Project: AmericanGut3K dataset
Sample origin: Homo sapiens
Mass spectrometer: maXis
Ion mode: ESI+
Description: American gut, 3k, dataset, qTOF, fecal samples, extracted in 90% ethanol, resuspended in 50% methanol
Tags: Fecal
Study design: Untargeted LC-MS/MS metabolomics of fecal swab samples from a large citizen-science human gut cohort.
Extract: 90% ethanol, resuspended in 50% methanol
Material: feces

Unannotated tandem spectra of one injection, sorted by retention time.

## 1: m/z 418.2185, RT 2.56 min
strong (>30%): 103.040 353.180 363.163 399.187 416.212
medium (5-30%): 87.045 103.075 104.041 131.069 133.088 147.066 147.104 191.093 235.119 279.141 305.158 323.171 400.187

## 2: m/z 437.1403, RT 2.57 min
strong (>30%): 435.220 437.141
medium (5-30%): 203.059 251.081 379.125
weak (<5%): 86.068 115.010 150.129 191.000 195.104 207.056 207.080 221.070 235.076 242.103 263.155 273.086 279.146

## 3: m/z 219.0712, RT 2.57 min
strong (>30%): 139.052 159.052 168.055 190.069 219.068
medium (5-30%): 89.065 109.102 119.074 126.046 146.038 159.151 161.065 167.068 169.071 177.067 182.121 189.065 192.072

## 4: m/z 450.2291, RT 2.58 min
strong (>30%): 450.231
medium (5-30%): 86.101 87.043 87.056 171.056 211.007 215.093 223.142 246.105 304.164 313.951 314.994 342.117 392.147 405.262 409.802 445.092 448.278

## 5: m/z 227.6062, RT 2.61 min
strong (>30%): 145.017 161.065 183.078 189.043 205.092 207.055
medium (5-30%): 139.053 152.061 163.029 181.038
weak (<5%): 126.047 215.057 225.070

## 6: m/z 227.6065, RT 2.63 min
strong (>30%): 161.067 183.079 205.091 207.055
medium (5-30%): 119.000 139.053 145.019 148.058 163.028 171.038 174.072 189.044 196.090 225.063
weak (<5%): 140.022 187.032 205.039

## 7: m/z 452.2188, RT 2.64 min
strong (>30%): 393.211 452.219
medium (5-30%): 394.214

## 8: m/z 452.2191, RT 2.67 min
strong (>30%): 393.210 452.219
medium (5-30%): 394.214

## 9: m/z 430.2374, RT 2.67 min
strong (>30%): 89.061 103.039 133.087 177.113 415.253
medium (5-30%): 87.045 104.044 131.070 147.065 175.101 191.092 207.122 221.137 235.117 279.149 383.231 416.257 430.237

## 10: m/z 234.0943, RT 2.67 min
strong (>30%): 234.095
medium (5-30%): 139.052 145.018 159.049 160.046 160.084 161.067 163.030 168.058 171.118 174.079 183.080 190.068 205.091 207.053
weak (<5%): 103.036 137.136 202.913

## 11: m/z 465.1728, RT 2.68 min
strong (>30%): 407.189
medium (5-30%): 349.184 408.192

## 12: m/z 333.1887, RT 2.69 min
strong (>30%): 333.189
medium (5-30%): 86.099 166.097 173.130 201.124 315.164
weak (<5%): 167.067 192.119 197.074 199.148 205.152 227.198 231.016 235.102 235.165 241.087 264.113 305.164

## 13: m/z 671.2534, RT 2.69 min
strong (>30%): 671.254
medium (5-30%): 95.086 516.290 523.279 570.137 570.300 668.214 669.267
weak (<5%): 122.090 149.102 265.089 277.095 283.080 346.177 478.268 505.766 569.325 648.296

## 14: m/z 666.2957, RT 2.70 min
strong (>30%): 569.316 570.324
medium (5-30%): 177.115 180.072 277.095 485.081 497.228 503.294 551.304 571.330 585.282 663.252 663.296 664.275 664.376
weak (<5%): 286.154 302.979 569.712

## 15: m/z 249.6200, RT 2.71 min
strong (>30%): 145.019 161.066 189.045 205.091 207.054 227.106 233.071
medium (5-30%): 139.053 163.029 174.074 181.037 183.080 187.026 196.088 208.057 215.062 225.061
weak (<5%): 133.086

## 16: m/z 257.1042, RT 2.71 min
strong (>30%): 138.034 147.038 257.103
medium (5-30%): 116.967 125.024 139.036 160.050 179.002 180.006 181.060 182.058 204.072 205.016 235.099 249.041
weak (<5%): 160.990 204.010 220.174

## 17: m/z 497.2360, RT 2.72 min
strong (>30%): 495.239 497.237
medium (5-30%): 437.233
weak (<5%): 438.239

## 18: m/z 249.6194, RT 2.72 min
strong (>30%): 161.066 183.078 189.045 205.092 207.055 227.106 233.071
medium (5-30%): 126.045 139.054 145.019 148.057 163.029 174.074 187.029 196.088 218.099 225.066 240.112

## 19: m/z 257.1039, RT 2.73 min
strong (>30%): 147.039 160.048 257.104
medium (5-30%): 133.085 138.032 160.991 161.050 179.001 181.063 182.064 204.074 205.014 205.076 226.081 227.108 231.032 235.090 251.042

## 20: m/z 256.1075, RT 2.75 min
strong (>30%): 256.109
medium (5-30%): 130.047 139.052 146.042 159.048 161.062 163.029 168.055 183.079 189.039 196.087 204.078 205.021 205.093 227.105 249.038
weak (<5%): 233.077 251.084

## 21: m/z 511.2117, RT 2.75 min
strong (>30%): 509.220
medium (5-30%): 451.216 511.218
weak (<5%): 393.210

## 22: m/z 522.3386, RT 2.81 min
strong (>30%): 89.061 133.087 503.307 520.333
medium (5-30%): 177.113 221.139 271.132 504.309
weak (<5%): 265.164 505.313 522.341

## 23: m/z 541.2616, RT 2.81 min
strong (>30%): 541.263
medium (5-30%): 539.265
weak (<5%): 193.068 233.068 306.195 319.128 481.261

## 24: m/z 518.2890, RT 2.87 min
strong (>30%): 89.061 103.040 133.087 177.114 503.305
medium (5-30%): 87.044 121.084 131.073 147.065 191.090 221.138 235.114 265.167 415.255 429.230 499.276 504.314 518.289

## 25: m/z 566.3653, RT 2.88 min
strong (>30%): 89.061 133.087 547.333 564.359
medium (5-30%): 177.113 293.144 548.337 566.366
weak (<5%): 221.139

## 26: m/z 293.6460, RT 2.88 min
strong (>30%): 145.019 174.074 189.045 207.055 233.070 249.118 251.083 271.130 277.095
medium (5-30%): 89.061 161.065 163.028 183.080 196.085 205.089 218.101 227.104 240.111

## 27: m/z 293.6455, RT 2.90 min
strong (>30%): 145.019 189.045 196.088 207.054 233.071 251.081 271.132 277.096
medium (5-30%): 89.061 139.052 161.066 163.027 174.072 183.078 205.093 218.100 227.104 249.117

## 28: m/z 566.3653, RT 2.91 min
strong (>30%): 89.061 133.086 547.333 564.359
medium (5-30%): 177.113 548.337 566.364

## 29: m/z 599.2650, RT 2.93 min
strong (>30%): 597.273 599.268
medium (5-30%): 481.263 539.266
weak (<5%): 540.264

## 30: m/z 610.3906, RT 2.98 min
strong (>30%): 89.061 133.087 591.359 608.386
medium (5-30%): 177.113 592.361 610.391
weak (<5%): 221.139

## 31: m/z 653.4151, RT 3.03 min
strong (>30%): 89.061 133.087 177.113 635.385 636.389 653.414
medium (5-30%): 87.045 131.071 134.090 221.139 265.164 337.173 637.390
weak (<5%): 175.098

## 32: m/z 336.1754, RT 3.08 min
strong (>30%): 89.062 102.072 103.041 133.088 144.080 151.066 164.070 166.088 182.083 188.103 189.046 195.091 210.123 218.094 233.074 240.117
medium (5-30%): 177.116 321.124

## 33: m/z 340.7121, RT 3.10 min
strong (>30%): 89.061 133.087 177.113
medium (5-30%): 80.056 87.045 102.069 111.074 124.082 146.095 155.100 199.127 221.139
weak (<5%): 134.090

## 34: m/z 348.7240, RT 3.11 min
strong (>30%): 89.061 133.087 177.114
medium (5-30%): 80.056 102.069 124.081 144.078 146.095 155.100 166.091 188.106 199.127 221.140 265.167 340.210
weak (<5%): 111.074 134.091 210.118

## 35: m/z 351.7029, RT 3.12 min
strong (>30%): 89.061 133.087 144.077 166.091
medium (5-30%): 90.063 175.098 177.112 188.103 210.116 221.138 232.131

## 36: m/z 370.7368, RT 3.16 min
strong (>30%): 89.060 133.087 177.113
medium (5-30%): 102.068 124.081 144.077 155.100 166.091 178.116 188.105 199.125 221.139 265.164 362.222
weak (<5%): 80.056 87.045 90.064 134.089

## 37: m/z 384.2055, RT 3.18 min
strong (>30%): 384.205
medium (5-30%): 89.061
weak (<5%): 133.086 144.078 166.090 177.113 188.105 189.048 189.111 221.136 232.130 276.158 373.216 373.718 381.199 381.701 382.197 382.702

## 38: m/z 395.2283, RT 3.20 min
strong (>30%): 89.061 133.087 144.078 177.113 188.105
medium (5-30%): 80.056 87.045 102.067 155.101 166.091 199.126 210.117 221.140 232.131 243.153 384.240 395.227
weak (<5%): 146.096

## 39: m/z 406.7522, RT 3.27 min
strong (>30%): 89.061 133.087 155.100 177.113
medium (5-30%): 80.055 87.046 102.068 124.082 131.070 134.089 146.095 199.126 221.139
weak (<5%): 111.074 175.097 178.115 265.169

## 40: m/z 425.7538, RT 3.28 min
strong (>30%): 89.061 133.087 177.114 188.103 417.240
medium (5-30%): 87.045 144.078 166.092 175.099 210.117 221.139 232.129 233.071 254.144 276.155 406.750 417.743 418.244

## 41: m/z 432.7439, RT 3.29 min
strong (>30%): 89.061 103.040 133.087 177.111 188.104 221.142
medium (5-30%): 103.076 144.076 147.066 166.090 168.055 195.092 210.120 217.108 298.169 406.221 424.232 424.737

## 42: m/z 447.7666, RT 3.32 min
strong (>30%): 89.060 133.086 177.113 188.104 439.257
medium (5-30%): 144.078 166.091 210.117 221.140 232.128 254.142 265.164 276.158 277.095 417.239 428.264 439.754 440.256

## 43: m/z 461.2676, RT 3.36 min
strong (>30%): 89.060 133.087 144.078 166.091 177.113 188.104
medium (5-30%): 87.046 102.068 155.099 199.127 210.117 221.140 232.130 243.153 254.145 265.164 450.276 461.270

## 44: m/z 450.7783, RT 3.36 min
strong (>30%): 89.061 133.087 177.113
medium (5-30%): 80.055 87.045 102.069 124.082 131.072 134.089 146.095 155.100 168.109 178.116 199.126 221.138 243.154 265.163
weak (<5%): 111.073

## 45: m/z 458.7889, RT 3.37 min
strong (>30%): 89.061 133.087 177.113
medium (5-30%): 87.044 103.042 124.080 144.078 155.100 166.092 188.104 199.125 210.122 221.139 232.130 243.152 265.166 457.234 458.792

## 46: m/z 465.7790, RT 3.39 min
strong (>30%): 89.061 103.040 133.086 177.113 464.223
medium (5-30%): 80.054 87.045 102.069 151.070 166.091 188.104 199.128 221.143 232.136 265.162 276.159 450.279 463.256

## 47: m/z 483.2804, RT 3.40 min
strong (>30%): 89.061 133.087 166.091 177.113 188.104
medium (5-30%): 87.045 134.091 144.078 155.100 175.098 199.126 210.117 221.139 232.130 243.151 254.142 265.165 483.279

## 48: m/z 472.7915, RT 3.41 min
strong (>30%): 89.060 133.087 177.113
medium (5-30%): 80.055 87.045 102.068 124.082 134.090 146.095 155.100 168.107 199.127 221.140 243.151
weak (<5%): 131.070 178.117 265.163

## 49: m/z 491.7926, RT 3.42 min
strong (>30%): 89.061 133.087 144.077 166.091 177.113 188.106 210.115 232.132 254.142 475.233 483.282
medium (5-30%): 103.040 221.138 276.162 298.169 476.236 480.800 483.782

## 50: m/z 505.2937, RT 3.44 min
strong (>30%): 89.061 133.087 144.078 166.091 177.112 188.103 210.118
medium (5-30%): 87.045 155.100 199.126 221.139 232.131 243.152 254.145 265.165 276.158 494.303 505.292

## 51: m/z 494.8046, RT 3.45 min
strong (>30%): 89.061 133.087 177.113
medium (5-30%): 80.056 87.045 90.064 102.068 124.082 131.071 146.095 155.100 199.126 221.138 243.154 265.165
weak (<5%): 117.090 134.090 168.107

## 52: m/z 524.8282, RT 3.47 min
strong (>30%): 89.061 133.087 177.113 523.273
medium (5-30%): 87.044 117.093 131.072 144.078 155.099 166.090 188.103 199.124 210.116 221.138 232.132 243.153 254.143 265.166

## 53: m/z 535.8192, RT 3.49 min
strong (>30%): 89.061 133.087 177.113 188.103 527.305 527.808 535.812
medium (5-30%): 144.079 166.091 210.116 221.137 232.130 254.142 276.159 298.172 516.321 524.826 525.328

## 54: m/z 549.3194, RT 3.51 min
strong (>30%): 89.061 133.086 177.113
medium (5-30%): 134.089 144.078 155.101 166.091 188.105 199.126 210.117 221.139 232.130 243.152 254.142 265.166 276.157 547.345 549.320

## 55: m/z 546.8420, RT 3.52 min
strong (>30%): 89.060 133.087 177.113 545.288
medium (5-30%): 87.045 134.090 144.078 166.090 188.104 199.126 210.118 221.139 232.131 243.154 254.144 265.166 276.156 546.844

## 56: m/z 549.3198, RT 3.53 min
strong (>30%): 89.060 133.087 166.091 177.112 188.104
medium (5-30%): 87.045 144.077 199.126 210.117 221.139 232.131 243.152 254.144 265.165 276.157 353.220 546.283 549.320

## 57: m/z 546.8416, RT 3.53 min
strong (>30%): 89.061 133.087 177.112 545.287
medium (5-30%): 134.090 144.078 166.092 188.104 199.127 210.118 221.140 232.132 254.143 265.167 276.157 309.189 538.332 546.841

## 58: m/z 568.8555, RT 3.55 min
strong (>30%): 89.061 133.087 144.079 177.113 567.299
medium (5-30%): 87.046 102.068 124.081 166.091 188.105 199.127 210.117 221.140 232.132 243.154 254.144 276.156 568.851

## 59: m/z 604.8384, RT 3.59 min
strong (>30%): 601.858 604.839
medium (5-30%): 89.061 133.086 144.078 166.092 177.115 188.104 593.345 593.845 594.350 601.329 602.362 602.861
weak (<5%): 210.116 232.130 254.144 276.156

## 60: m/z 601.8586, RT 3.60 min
strong (>30%): 89.061 133.087 177.112 593.348 593.851 601.859
medium (5-30%): 144.077 166.093 210.117 221.139 232.129 243.151 254.141 265.162 590.873 591.372 599.384 599.880

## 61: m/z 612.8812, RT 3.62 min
strong (>30%): 89.061 133.086 177.113 611.326
medium (5-30%): 87.045 124.080 144.077 166.092 188.106 210.118 221.139 232.133 243.152 254.145 265.162 276.158 309.191 612.882

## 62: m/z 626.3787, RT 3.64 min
strong (>30%): 89.061 133.087 177.113 221.140 623.031 623.872 624.371
medium (5-30%): 80.056 87.046 155.100 199.127 243.153 265.164 615.355 615.858 623.345 624.038 624.871

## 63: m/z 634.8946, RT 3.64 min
strong (>30%): 89.061 133.086 177.113 633.338
medium (5-30%): 87.045 134.089 155.100 166.091 188.104 210.118 221.139 232.130 243.155 254.143 265.167 276.153 631.867 634.895

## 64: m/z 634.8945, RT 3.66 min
strong (>30%): 89.061 133.087 177.113 633.343
medium (5-30%): 87.045 134.093 144.079 155.101 188.105 199.125 210.118 221.139 232.131 243.153 254.143 265.165 631.361 634.896

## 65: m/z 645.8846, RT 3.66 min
strong (>30%): 89.061 133.087 177.112 643.409 645.887
medium (5-30%): 87.044 144.079 166.091 188.105 210.118 221.138 254.141 634.888 635.401 635.897 637.376 637.878 643.909

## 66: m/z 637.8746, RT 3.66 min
strong (>30%): 89.061 133.087 177.113
medium (5-30%): 144.079 155.099 166.092 188.105 210.116 221.139 232.129 243.153 254.143 276.160 295.690 634.348 634.890 635.402 637.872

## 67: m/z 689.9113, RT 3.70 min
strong (>30%): 133.087 687.440 687.935 689.911
medium (5-30%): 87.043 89.061 90.064 117.093 144.078 166.092 177.113 199.096 221.141 331.171 678.926 681.395 681.904
weak (<5%): 175.095

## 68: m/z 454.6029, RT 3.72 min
strong (>30%): 89.061 133.087 155.100 166.091 177.112
medium (5-30%): 80.056 87.044 102.069 124.082 134.091 144.079 146.093 175.093 188.106 199.126 215.131 221.139 265.168

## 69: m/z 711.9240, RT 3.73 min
strong (>30%): 89.060 133.085 711.925
medium (5-30%): 134.089 144.079 166.091 177.114 178.117 210.124 221.138 276.160 700.935 701.425 703.411 703.911 704.427 709.447 709.948

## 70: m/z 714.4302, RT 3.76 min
strong (>30%): 89.061 133.086 177.113 221.138 711.919
medium (5-30%): 87.046 113.062 124.084 131.074 166.090 175.096 199.126 243.154 265.162 703.421 711.373 712.423 712.927

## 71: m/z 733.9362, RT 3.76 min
strong (>30%): 89.061 133.087 731.463 731.962 733.941
medium (5-30%): 87.046 102.070 131.068 134.090 144.079 177.113 265.174 722.942 723.443 723.923 725.429 725.924 730.875

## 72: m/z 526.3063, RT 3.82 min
strong (>30%): 89.060 133.087 144.078 166.091 177.113
medium (5-30%): 80.057 87.045 102.069 124.081 146.095 155.099 188.106 199.126 210.118 215.132 221.138 232.133 265.164

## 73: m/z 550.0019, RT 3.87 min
strong (>30%): 89.061 133.086 155.101 177.113
medium (5-30%): 80.055 87.045 102.068 117.092 124.082 134.089 144.078 146.095 168.109 190.122 199.125 221.139 243.152 265.165

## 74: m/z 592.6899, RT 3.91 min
strong (>30%): 89.061 133.087 177.111 221.138
medium (5-30%): 80.056 102.070 155.100 166.089 178.116 188.106 199.126 210.115 232.131 235.795 243.150 254.143 265.161 309.186
